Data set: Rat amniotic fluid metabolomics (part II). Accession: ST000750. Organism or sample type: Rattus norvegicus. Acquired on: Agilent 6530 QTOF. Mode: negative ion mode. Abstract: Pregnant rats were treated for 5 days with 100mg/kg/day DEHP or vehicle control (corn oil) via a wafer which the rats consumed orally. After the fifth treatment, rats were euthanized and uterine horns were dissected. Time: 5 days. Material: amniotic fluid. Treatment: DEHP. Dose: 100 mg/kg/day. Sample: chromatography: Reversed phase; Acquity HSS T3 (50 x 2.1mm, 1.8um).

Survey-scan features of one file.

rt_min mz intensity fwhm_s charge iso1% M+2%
1.02 209.061 1.4e3 3 - - -
1.02 394.073 1.3e3 6 - - -
1.02 546.965 1.1e3 3 - - -
1.02 619.039 1.1e3 3 - - -
1.02 641.015 9.9e2 2 - - -
1.03 213.002 2.8e3 4 - - -
1.03 204.942 1.4e3 3 - - -
1.03 354.939 1.3e3 6 - - -
1.03 330.918 9.7e2 5 - - -
1.03 214.970 9.2e2 10 - - -
1.04 144.030 2.2e3 5 - - -
1.04 92.928 1.4e3 10 - - -
1.04 360.123 9.6e2 4 - - -
1.05 213.889 2.1e3 12 1 19 64
1.05 199.804 1.3e3 7 - - -
1.06 247.039 1.5e3 4 - - -
1.06 280.933 1.2e3 5 - - -
1.06 230.962 9.1e2 4 - - -
1.07 197.807 3.2e3 5 - - -
1.07 331.027 3.0e3 3 - - -
1.07 176.973 2.6e3 5 - - -
1.07 195.810 2.4e3 6 - - -
1.07 196.960 2.0e3 5 - - -
1.07 342.054 1.9e3 4 - - -
1.07 206.984 1.4e3 4 - - -
1.07 277.861 1.3e3 5 - - -
1.07 85.029 1.1e3 4 - - -
1.07 374.999 1.1e3 4 - - -
1.07 99.008 1.1e3 4 - - -
1.07 139.001 1.0e3 4 - - -
1.07 353.011 1.0e3 3 - - -
1.07 314.981 1.0e3 2 - - -
1.07 300.993 9.4e2 3 - - -
1.08 166.013 3.4e3 11 - - -
1.08 185.007 3.3e3 5 - - -
1.08 257.029 3.2e3 3 - - -
1.08 280.044 1.4e3 6 - - -
1.09 320.073 1.6e3 4 - - -
1.09 246.062 8.6e2 7 - - -
1.09 279.858 1.4e3 6 - - -
1.09 232.939 1.2e3 6 - - -
1.09 247.043 9.6e2 4 - - -
1.09 276.952 9.4e2 9 - - -
1.09 224.997 9.2e2 5 - - -
1.09 254.917 9.0e2 5 - - -
1.10 268.044 1.2e3 9 - - -
1.12 350.037 1.4e3 7 - - -
1.13 218.983 1.8e3 10 - - -
1.13 255.820 1.2e3 5 - - -
1.13 164.836 9.5e2 13 - - -
1.13 379.956 9.3e2 6 - - -
1.14 160.841 2.8e3 14 - - -
1.14 186.929 1.1e3 13 - - -
1.14 102.956 1.0e3 15 - - -
1.14 162.838 2.8e3 14 - - -
1.14 131.036 1.8e3 6 - - -
1.14 134.865 1.6e3 11 - - -
1.14 209.063 1.5e3 15 - - -
1.14 269.086 1.4e3 4 - - -
1.16 305.940 2.5e3 14 - - -
1.16 137.035 9.3e2 5 - - -
1.17 342.046 1.8e3 6 - - -
1.17 255.822 1.6e3 9 - - -
1.17 243.953 1.3e3 7 - - -
1.17 308.028 1.2e3 3 - - -
1.17 241.050 1.1e3 4 - - -
1.18 288.878 3.9e3 4 - - -
1.18 290.874 3.8e3 4 - - -
1.18 337.019 3.5e3 4 - - -
1.18 257.993 1.9e3 5 - - -
1.18 451.039 1.8e3 6 - - -
1.18 430.082 1.6e3 3 - - -
1.18 393.063 1.2e3 3 - - -
1.18 292.875 1.2e3 4 - - -
1.18 253.984 1.1e3 5 - - -
1.18 315.968 1.1e3 6 - - -
1.18 245.948 1.0e3 5 - - -
1.18 341.032 1.0e3 4 - - -
1.18 367.934 9.5e2 5 - - -
1.18 392.992 8.9e2 4 - - -
1.18 367.985 8.6e2 4 - - -
1.18 339.015 8.5e2 5 - - -
1.19 280.062 3.7e3 3 - - -
1.19 389.049 2.7e3 5 1 23 -
1.19 399.006 2.3e3 4 - - -
1.19 257.819 1.7e3 11 - - -
1.19 264.012 1.7e3 5 - - -
1.19 347.052 1.4e3 4 - - -
1.19 391.054 1.3e3 5 - - -
1.19 482.113 1.3e3 4 - - -
1.19 307.938 1.2e3 17 - - -
1.19 394.979 1.1e3 3 - - -
1.19 327.927 8.7e2 6 - - -
1.19 399.074 1.5e3 6 1 38 -
1.21 443.094 9.6e2 3 - - -
1.22 310.964 1.1e3 3 - - -
1.22 71.014 1.1e3 6 - - -
1.23 159.030 2.0e3 6 - - -
1.23 198.038 1.1e3 5 - - -
1.24 145.060 2.2e3 20 - - -
1.24 201.038 1.8e3 7 - - -
1.24 88.040 1.8e3 4 - - -
1.24 350.108 1.1e3 4 - - -
1.24 412.019 9.1e2 9 - - -
1.24 378.018 8.7e2 4 - - -
1.24 242.062 8.4e2 3 - - -
1.24 134.867 1.4e3 7 - - -
1.24 404.127 1.1e3 4 - - -
1.24 174.077 1.0e3 5 - - -
1.26 316.041 3.1e3 9 - - -
1.26 306.012 2.5e3 19 - - -
1.26 295.986 1.8e3 7 - - -
1.26 269.084 1.0e3 5 - - -
1.26 509.062 1.0e3 6 - - -
1.26 419.967 9.2e2 8 - - -
1.27 293.080 1.1e3 3 - - -
1.28 360.128 2.9e3 7 - - -
1.28 310.024 2.5e3 8 - - -
1.28 295.983 2.2e3 9 - - -
1.28 445.092 1.9e3 5 - - -
1.28 463.121 1.5e3 5 1 25 -
1.28 242.060 1.5e3 3 - - -
1.28 360.062 1.2e3 4 - - -
1.28 509.069 9.1e2 4 - - -
1.28 419.972 8.9e2 6 - - -
1.29 435.064 1.6e3 4 1 45 44
1.29 379.958 1.5e3 7 - - -
1.29 519.041 1.5e3 7 - - -
1.29 378.026 1.3e3 2 - - -
1.29 451.037 1.2e3 4 - - -
1.29 451.100 1.2e3 6 - - -
1.29 176.973 1.2e3 5 - - -
1.29 258.952 9.1e2 4 - - -
1.29 351.959 8.5e2 9 - - -
1.29 586.179 3.9e3 4 1 27 -
1.29 503.070 3.7e3 5 - - -
1.29 218.040 3.5e3 6 - - -
1.29 236.968 2.8e3 5 - - -
1.29 276.057 2.7e3 6 - - -
1.29 342.057 2.7e3 3 - - -
1.29 185.007 2.3e3 5 - - -
1.29 357.975 2.2e3 8 - - -
1.29 525.054 2.0e3 6 1 33 -
1.29 229.034 1.5e3 4 - - -
1.29 580.157 1.5e3 4 - - -
1.29 638.120 1.2e3 4 1 29 -
1.29 644.138 1.2e3 4 1 39 50
1.29 99.009 1.1e3 4 - - -
1.29 504.066 1.1e3 7 - - -
1.29 495.132 1.1e3 6 1 32 -
1.29 308.010 1.0e3 6 - - -
1.29 368.065 9.4e2 4 - - -
1.30 405.105 3.1e3 7 - - -
1.30 580.162 1.7e3 5 - - -
1.30 321.996 1.5e3 16 - - -
1.30 297.981 1.3e3 6 - - -
1.30 361.986 1.3e3 9 - - -
1.30 499.042 1.1e3 5 - - -
1.30 399.095 1.1e3 5 - - -
1.30 354.047 8.5e2 3 - - -
1.31 306.092 2.1e3 4 - - -
1.31 303.049 1.4e3 9 - - -
1.32 341.032 1.3e3 5 - - -
1.32 359.973 1.3e3 8 1 31 -
1.32 226.070 8.5e2 4 - - -
1.33 282.036 3.0e3 5 1 28 -
1.33 379.097 9.9e2 3 - - -
1.33 248.972 8.4e2 4 - - -
1.34 401.128 8.7e2 3 - - -
1.34 199.069 1.1e3 7 - - -
1.34 334.093 9.3e2 3 - - -
1.36 145.054 1.3e3 3 - - -
1.37 320.061 1.5e3 5 - - -
1.37 302.052 9.9e2 6 - - -
1.38 317.097 1.7e3 13 - - -
1.38 132.867 1.5e3 26 - - -
1.38 256.044 9.3e2 5 - - -
1.39 229.069 4.0e3 4 - - -
1.39 162.997 2.4e3 6 - - -
1.39 232.999 2.2e3 9 - - -
1.39 199.034 1.4e3 4 - - -
1.39 228.984 1.1e3 11 - - -
1.39 130.959 9.3e2 6 - - -
1.39 277.024 8.6e2 10 - - -
1.40 318.090 1.4e3 3 - - -
1.40 238.889 1.1e3 3 - - -
1.40 144.031 1.1e3 6 - - -
1.40 165.036 1.0e3 8 - - -
1.41 245.061 1.5e3 7 - - -
1.41 240.056 1.4e3 5 - - -
1.42 216.908 2.9e3 35 - - -
1.42 197.023 1.0e3 5 - - -
1.43 162.839 4.0e3 18 - - -
1.43 269.086 2.2e3 13 - - -
1.43 240.059 1.1e3 7 - - -
1.44 264.049 1.8e3 9 - - -
1.44 418.139 1.5e3 14 - - -
1.44 285.071 1.0e3 4 - - -
1.44 176.900 9.4e2 24 - - -
1.44 154.918 4.0e3 26 - - -
